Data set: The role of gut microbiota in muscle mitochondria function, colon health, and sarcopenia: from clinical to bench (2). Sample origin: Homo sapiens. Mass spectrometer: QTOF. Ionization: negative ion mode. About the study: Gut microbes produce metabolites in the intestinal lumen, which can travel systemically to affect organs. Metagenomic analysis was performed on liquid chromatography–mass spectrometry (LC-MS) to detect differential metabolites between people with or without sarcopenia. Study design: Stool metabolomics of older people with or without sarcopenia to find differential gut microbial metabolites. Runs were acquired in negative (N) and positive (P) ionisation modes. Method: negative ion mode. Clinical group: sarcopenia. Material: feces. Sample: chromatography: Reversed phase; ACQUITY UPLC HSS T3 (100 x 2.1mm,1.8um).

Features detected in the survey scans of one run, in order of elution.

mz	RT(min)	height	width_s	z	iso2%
493.167	1.98	3.8e2	4	-	-
210.900	1.99	3.2e2	13	-	-
116.050	1.99	2.9e2	2	-	-
192.958	2.00	4.7e2	38	-	-
258.146	2.00	4.6e2	3	-	-
94.031	2.00	4.3e2	4	-	-
195.933	2.00	4.0e2	25	-	-
520.186	2.00	3.6e2	4	-	-
97.960	2.00	3.3e2	14	-	-
188.035	2.01	8.5e2	6	-	-
114.092	2.02	5.6e2	2	-	-
169.050	2.02	5.1e2	3	-	-
161.045	2.02	4.8e2	8	-	-
270.098	2.02	4.0e2	2	-	-
229.155	2.03	5.5e2	5	-	-
318.923	2.03	5.3e2	3	-	-
320.920	2.03	4.6e2	2	-	-
378.918	2.03	4.0e2	31	-	-
160.040	2.03	3.4e2	3	-	-
293.873	2.03	3.4e2	2	-	-
255.052	2.03	4.8e2	7	-	-
242.067	2.03	4.3e2	7	-	-
113.025	2.03	3.3e2	3	-	-
255.899	2.04	2.9e2	4	-	-
378.943	2.05	1.4e3	3	-	-
146.083	2.05	1.3e3	3	-	-
380.941	2.05	9.8e2	3	-	-
344.965	2.05	9.2e2	3	-	-
195.052	2.05	9.0e2	2	-	-
308.988	2.05	5.4e2	2	-	-
316.072	2.05	4.8e2	2	-	-
256.081	2.05	4.0e2	11	-	-
338.052	2.05	3.9e2	2	-	-
281.099	2.06	1.0e3	3	-	-
271.014	2.06	7.9e2	3	-	-
254.078	2.06	4.3e2	3	-	-
201.077	2.06	4.1e2	4	-	-
88.041	2.07	6.4e2	2	-	-
197.903	2.07	3.3e2	6	-	-
215.093	2.08	4.5e2	3	-	-
